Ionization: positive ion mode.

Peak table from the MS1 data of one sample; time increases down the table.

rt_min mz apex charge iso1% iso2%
14.47 490.447 2.2e1 - - -
14.47 562.536 1.9e1 - - -
14.47 114.017 1.2e1 - - -
14.48 590.559 2.1e1 - - -
14.48 610.618 1.7e1 - - -
14.48 510.509 1.7e1 - - -
14.48 502.441 1.4e1 - - -
14.49 141.980 4.6e1 - - -
14.49 480.457 3.2e1 - - -
14.49 241.885 2.5e1 - - -
14.49 578.562 2.4e1 - - -
14.49 518.469 2.2e1 - - -
14.49 524.510 2.1e1 - - -
14.49 588.541 2.0e1 - - -
14.49 110.020 1.9e1 - - -
14.49 452.426 1.8e1 - - -
14.49 101.508 1.7e1 - - -
14.49 536.515 2.2e1 1 50 -
14.49 467.454 1.2e1 - - -
14.50 564.543 2.6e1 - - -
14.50 245.884 2.5e1 - - -
14.50 519.477 1.3e1 - - -
14.51 634.608 1.8e1 - - -
14.51 630.590 1.4e1 - - -
14.51 661.634 1.4e1 - - -
14.52 567.561 2.0e1 - - -
14.52 618.591 2.0e1 - - -
14.52 367.184 1.7e1 - - -
14.52 635.619 1.5e1 - - -
14.52 593.562 1.4e1 - - -
14.52 507.473 1.3e1 - - -
14.53 465.264 3.5e1 - - -
14.53 568.574 2.4e1 - - -
14.53 454.435 1.9e1 - - -
14.53 479.446 1.2e1 - - -
14.54 579.573 1.6e1 - - -
14.54 544.481 1.3e1 - - -
14.54 243.886 5.8e1 - - -
14.54 140.993 5.5e1 - - -
14.54 112.518 3.9e1 - - -
14.54 554.550 2.3e1 - - -
14.54 534.500 2.2e1 - - -
14.54 144.983 1.8e1 - - -
14.54 523.494 1.1e1 - - -
14.54 100.958 1.0e1 - - -
14.55 186.976 4.1e1 - - -
14.55 466.423 3.1e1 - - -
14.55 538.534 2.5e1 - - -
14.55 608.615 2.1e1 - - -
14.55 588.534 1.8e1 - - -
14.55 110.015 1.5e1 - - -
14.55 456.451 1.4e1 - - -
14.56 494.472 3.3e1 - - -
14.56 284.907 2.8e1 - - -
14.56 590.559 2.5e1 - - -
14.56 605.585 1.7e1 - - -
14.56 586.529 1.3e1 - - -
14.57 465.255 4.8e1 - - -
14.57 634.635 2.4e1 - - -
14.57 311.262 2.0e1 - - -
14.58 141.980 4.9e1 - - -
14.58 580.580 3.1e1 - - -
14.58 478.441 2.7e1 - - -
14.58 457.307 1.6e1 - - -
14.58 270.096 1.1e1 - - -
14.59 552.532 2.7e1 - - -
14.59 546.501 2.3e1 - - -
14.59 476.417 1.5e1 - - -
14.59 469.448 1.1e1 - - -
14.60 186.982 3.7e1 - - -
14.60 466.440 2.9e1 - - -
14.60 576.558 2.3e1 - - -
14.60 530.451 1.4e1 - - -
14.60 154.959 1.2e1 - - -
14.60 505.253 4.6e1 - - -
14.60 480.448 3.5e1 - - -
14.60 117.965 1.2e1 - - -
14.61 256.261 3.0e1 - - -
14.61 548.525 2.9e1 - - -
14.61 576.540 2.8e1 - - -
14.61 468.454 2.5e1 - - -
14.62 447.248 4.8e1 - - -
14.62 566.561 3.6e1 - - -
14.62 540.547 2.7e1 - - -
14.62 596.607 2.1e1 - - -
14.62 101.009 1.7e1 - - -
14.62 662.671 1.6e1 - - -
14.62 660.632 1.3e1 - - -
14.63 465.259 4.8e1 - - -
14.63 524.503 2.6e1 - - -
14.63 664.679 1.6e1 - - -
14.63 533.487 1.3e1 - - -
14.63 453.781 1.2e1 - - -
14.64 140.996 5.0e1 - - -
14.64 506.464 3.4e1 - - -
14.64 142.989 3.2e1 - - -
14.64 582.589 2.7e1 - - -
14.64 608.595 2.4e1 - - -
14.64 590.562 2.3e1 - - -
14.65 141.982 4.8e1 - - -
14.65 620.609 2.8e1 - - -
14.65 610.624 2.2e1 - - -
14.65 593.581 1.6e1 - - -
14.65 530.464 2.3e1 - - -
14.65 516.450 1.8e1 - - -
14.65 497.476 1.5e1 - - -
14.65 565.556 1.2e1 - - -
14.65 101.505 1.1e1 - - -
14.66 548.513 3.3e1 - - -
14.66 522.504 3.1e1 - - -
14.66 311.258 2.1e1 - - -
14.66 486.499 1.2e1 - - -
14.67 534.495 3.2e1 - - -
14.67 498.495 2.7e1 - - -
14.67 478.435 2.4e1 - - -
14.67 110.017 2.0e1 - - -
14.68 447.246 5.8e1 - - -
14.68 620.619 2.9e1 - - -
14.68 505.442 1.2e1 - - -
14.68 450.400 1.2e1 - - -
14.69 564.546 3.4e1 - - -
14.69 245.880 2.5e1 - - -
14.69 523.503 2.4e1 - - -
14.69 165.988 2.0e1 - - -
14.69 464.422 1.6e1 - - -
14.69 542.563 1.6e1 - - -
14.69 521.478 1.5e1 - - -
14.69 549.512 1.2e1 - - -
14.69 293.884 1.1e1 - - -
14.70 505.248 5.6e1 - - -
14.70 588.550 2.6e1 - - -
14.70 544.482 2.1e1 - - -
14.70 537.513 1.8e1 - - -
14.70 637.632 1.0e1 - - -
14.71 144.983 2.2e1 - - -
14.71 650.666 2.2e1 - - -
14.71 442.426 1.3e1 - - -
14.71 111.518 6.0e1 - - -
14.71 141.978 4.8e1 - - -
14.71 546.501 3.0e1 - - -
14.71 560.520 2.5e1 - - -
14.71 311.259 2.4e1 - - -
14.71 646.620 2.4e1 - - -
14.71 466.264 1.6e1 - - -
14.72 618.587 3.3e1 - - -
14.72 636.625 2.9e1 - - -
14.73 243.881 6.2e1 1 21 -
14.73 223.988 5.0e1 - - -
14.73 504.449 3.0e1 - - -
14.73 498.496 3.0e1 - - -
14.73 112.515 2.9e1 - - -
14.73 492.446 2.8e1 - - -
14.73 610.617 2.2e1 - - -
14.73 487.341 1.6e1 - - -
14.73 662.657 1.4e1 - - -
14.74 562.531 4.2e1 - - -
14.74 596.622 2.9e1 - - -
14.74 507.464 2.2e1 - - -
14.74 565.537 1.5e1 - - -
14.75 140.996 5.5e1 - - -
14.75 470.471 2.2e1 - - -
14.75 577.551 1.9e1 - - -
14.75 125.970 1.5e1 - - -
14.75 440.422 1.5e1 - - -
14.75 146.978 1.4e1 - - -
14.75 575.534 1.4e1 - - -
14.75 601.544 1.1e1 - - -
14.76 111.521 6.3e1 - - -
14.76 536.518 4.3e1 - - -
14.76 524.512 3.9e1 - - -
14.76 622.609 3.1e1 - - -
14.76 456.449 2.3e1 - - -
14.76 525.538 1.7e1 - - -
14.76 186.979 5.1e1 - - -
14.76 578.564 4.1e1 - - -
14.76 580.569 3.8e1 - - -
14.76 241.887 2.3e1 - - -
14.76 483.477 1.8e1 - - -
14.76 541.191 1.5e1 - - -
14.76 561.531 1.2e1 - - -
14.77 506.466 4.3e1 - - -
14.77 609.601 1.8e1 - - -
14.77 183.958 1.5e1 - - -
14.77 639.660 1.1e1 - - -
14.78 447.245 5.9e1 - - -
14.78 494.464 4.3e1 - - -
14.78 112.517 3.5e1 - - -
14.78 554.551 3.0e1 - - -
14.78 495.473 2.4e1 - - -
14.78 488.413 1.4e1 - - -
14.78 542.553 1.4e1 - - -
14.79 566.564 5.1e1 - - -
14.79 552.544 4.2e1 - - -
14.79 480.455 3.9e1 - - -
14.79 532.491 3.7e1 - - -
14.79 624.637 2.9e1 - - -
14.79 454.436 2.4e1 - - -
14.79 635.620 1.6e1 - - -
14.79 501.358 1.2e1 - - -
14.80 632.603 3.0e1 - - -
14.80 284.912 2.7e1 - - -
14.80 616.579 2.6e1 - - -
14.80 558.507 2.1e1 - - -
14.80 605.578 2.0e1 - - -
14.80 672.644 1.7e1 - - -
14.81 522.494 4.8e1 - - -
14.81 580.580 3.8e1 - - -
14.81 574.526 2.6e1 - - -
14.81 621.613 1.8e1 - - -
14.81 453.773 1.3e1 - - -
14.81 611.625 1.3e1 - - -
14.82 606.592 4.0e1 1 48 -
14.82 567.561 1.9e1 - - -
14.82 519.473 1.7e1 - - -
14.82 649.649 1.4e1 - - -
14.82 573.495 1.2e1 - - -
14.82 117.962 1.1e1 - - -
14.82 686.646 1.1e1 - - -
14.82 663.665 1.1e1 - - -
14.82 597.626 1.0e1 - - -
14.82 101.965 1.0e1 - - -
14.82 553.555 1.9e1 - - -
14.82 607.603 1.9e1 - - -
14.82 623.624 1.8e1 - - -
14.82 556.479 1.2e1 - - -
14.84 465.254 6.0e1 - - -
14.84 496.483 4.7e1 - - -
14.84 578.554 4.3e1 - - -
14.84 540.539 4.0e1 - - -
14.84 654.599 1.7e1 - - -
14.85 568.580 3.7e1 - - -
14.85 142.994 2.9e1 - - -
14.85 586.532 2.8e1 - - -
14.85 270.095 1.9e1 - - -
14.85 506.265 1.9e1 - - -
14.85 688.682 1.7e1 - - -
14.85 691.711 1.0e1 - - -
14.86 632.600 3.5e1 - - -
14.86 101.503 2.1e1 - - -
14.86 635.629 1.8e1 - - -
14.87 608.605 4.7e1 - - -
14.87 447.254 4.5e1 - - -
14.87 504.457 3.1e1 - - -
14.87 651.644 1.9e1 - - -
14.87 452.410 1.8e1 - - -
14.87 716.683 1.5e1 - - -
14.87 526.532 3.7e1 - - -
14.87 468.457 3.1e1 - - -
14.87 311.262 2.2e1 - - -
14.88 492.455 3.9e1 - - -
14.88 620.621 3.5e1 - - -
14.88 546.506 3.4e1 - - -
14.88 549.518 2.5e1 - - -
14.88 165.983 1.9e1 - - -
14.88 678.670 1.6e1 - - -
14.88 137.963 1.4e1 - - -
14.88 718.702 1.1e1 - - -
14.89 465.263 5.0e1 - - -
14.89 604.576 3.9e1 - - -
14.89 636.647 3.4e1 - - -
14.89 616.572 2.9e1 - - -
14.89 497.490 1.8e1 - - -
14.89 587.514 1.1e1 - - -
14.90 498.506 3.4e1 - - -
14.90 588.553 3.3e1 - - -
14.90 480.441 3.1e1 - - -
14.90 609.616 1.9e1 - - -
14.90 146.979 1.5e1 - - -
14.91 650.649 2.6e1 - - -
14.91 577.547 2.3e1 - - -
14.91 573.506 1.3e1 - - -
14.91 399.293 1.1e1 - - -
14.92 526.514 3.4e1 - - -
14.92 532.473 3.2e1 - - -
14.92 183.965 2.1e1 - - -
14.93 580.573 4.9e1 - - -
14.93 664.673 2.5e1 - - -
14.93 714.686 1.2e1 - - -
14.93 617.602 1.5e1 - - -
14.93 156.990 1.4e1 - - -
14.93 185.982 1.1e1 - - -
14.94 594.596 4.4e1 - - -
14.94 468.450 3.2e1 - - -
14.94 470.463 2.9e1 - - -
14.94 575.513 2.3e1 - - -
14.94 113.964 1.7e1 - - -
14.94 541.549 1.6e1 - - -
14.94 458.475 1.2e1 - - -
14.94 701.671 1.0e1 - - -
14.95 564.542 5.1e1 - - -
14.95 480.449 4.0e1 - - -
14.95 284.909 3.4e1 - - -
14.95 672.639 2.5e1 - - -
14.95 472.489 1.3e1 - - -
14.96 243.886 7.2e1 - - -
14.96 465.259 4.5e1 - - -
14.96 558.496 3.2e1 - - -
14.96 623.627 2.1e1 - - -
14.97 506.464 5.0e1 - - -
14.97 532.480 4.9e1 - - -
14.97 610.612 3.6e1 - - -
14.97 624.647 3.5e1 - - -
14.97 670.620 2.1e1 - - -
14.97 539.522 2.0e1 - - -
14.97 659.611 1.6e1 - - -
14.98 223.989 7.0e1 - - -
14.98 567.562 3.1e1 - - -
14.98 674.668 2.6e1 - - -
14.98 530.470 2.3e1 - - -
14.98 634.621 4.4e1 - - -
14.98 620.600 4.3e1 - - -
14.98 511.513 3.0e1 - - -
14.98 647.630 2.3e1 - - -
14.98 114.016 2.0e1 - - -
14.98 486.491 1.4e1 - - -
14.98 443.334 1.1e1 - - -
14.99 478.439 3.8e1 - - -
14.99 646.625 3.3e1 - - -
14.99 537.517 3.0e1 - - -
14.99 572.513 2.6e1 - - -
14.99 658.614 2.5e1 - - -
14.99 626.666 1.1e1 - - -
15.00 494.467 6.1e1 - - -
15.00 565.538 3.0e1 - - -
15.00 593.573 2.9e1 - - -
15.00 167.986 1.1e1 - - -
15.00 285.915 1.1e1 - - -
15.01 243.884 6.9e1 - - -
15.01 610.626 3.9e1 - - -
15.01 660.631 3.7e1 - - -
15.01 506.262 2.0e1 - - -
15.02 576.548 5.5e1 - - -
15.02 484.483 3.5e1 - - -
15.02 156.993 1.6e1 - - -
15.02 677.683 1.6e1 - - -
15.02 113.515 1.2e1 - - -
15.03 550.528 5.9e1 - - -
15.03 117.956 3.0e1 - - -
15.03 616.563 2.9e1 - - -
15.03 595.603 2.3e1 - - -
15.03 241.885 2.0e1 - - -
15.03 617.567 2.0e1 - - -
15.03 589.530 1.9e1 - - -
15.03 467.438 1.2e1 - - -
15.04 510.493 6.4e1 - - -
15.04 548.513 5.6e1 - - -
15.04 518.474 3.2e1 - - -
15.04 630.585 3.2e1 - - -
15.04 547.499 2.9e1 - - -
15.04 525.523 2.7e1 - - -
15.04 602.558 4.3e1 - - -
15.04 525.510 3.6e1 - - -
15.04 544.479 3.3e1 - - -
15.04 619.591 2.8e1 - - -
15.04 521.483 2.7e1 - - -
15.04 637.647 1.8e1 - - -
15.04 702.682 1.7e1 - - -
15.04 531.446 1.5e1 - - -
15.04 338.342 1.4e1 - - -
15.04 540.432 1.1e1 - - -
15.04 712.660 1.0e1 - - -
15.05 536.510 6.5e1 - - -
15.05 512.525 3.9e1 - - -
15.05 468.455 3.7e1 - - -
15.05 138.973 3.2e1 - - -
15.05 539.534 2.8e1 - - -
15.05 504.456 2.4e1 - - -
15.05 663.647 2.3e1 - - -
15.05 101.968 1.7e1 - - -
15.05 114.076 1.1e1 - - -
15.06 564.551 6.4e1 - - -
15.06 186.979 6.4e1 - - -
15.06 534.507 5.7e1 - - -
15.06 313.266 4.1e1 - - -
15.06 466.436 3.6e1 - - -
15.06 453.778 2.3e1 - - -
15.06 313.909 2.2e1 - - -
15.06 670.633 1.9e1 - - -
15.06 529.249 1.1e1 - - -
15.07 522.498 6.9e1 - - -
15.07 530.463 2.6e1 - - -
15.07 495.477 2.0e1 - - -
15.07 678.692 2.0e1 - - -
15.08 498.505 4.7e1 - - -
15.08 658.633 3.6e1 - - -
15.08 110.017 3.2e1 - - -
15.08 605.583 2.7e1 - - -
15.08 516.457 1.7e1 - - -
15.08 642.463 1.1e1 - - -
15.09 568.567 5.5e1 - - -
15.09 480.452 3.8e1 - - -
15.09 586.525 2.9e1 - - -
15.09 662.663 2.9e1 - - -
15.09 114.014 2.7e1 - - -
15.09 178.991 1.6e1 - - -
15.09 103.958 1.5e1 - - -
15.09 716.695 2.4e1 - - -
15.09 612.549 2.2e1 - - -
15.09 559.376 1.6e1 - - -
15.09 443.332 1.5e1 - - -
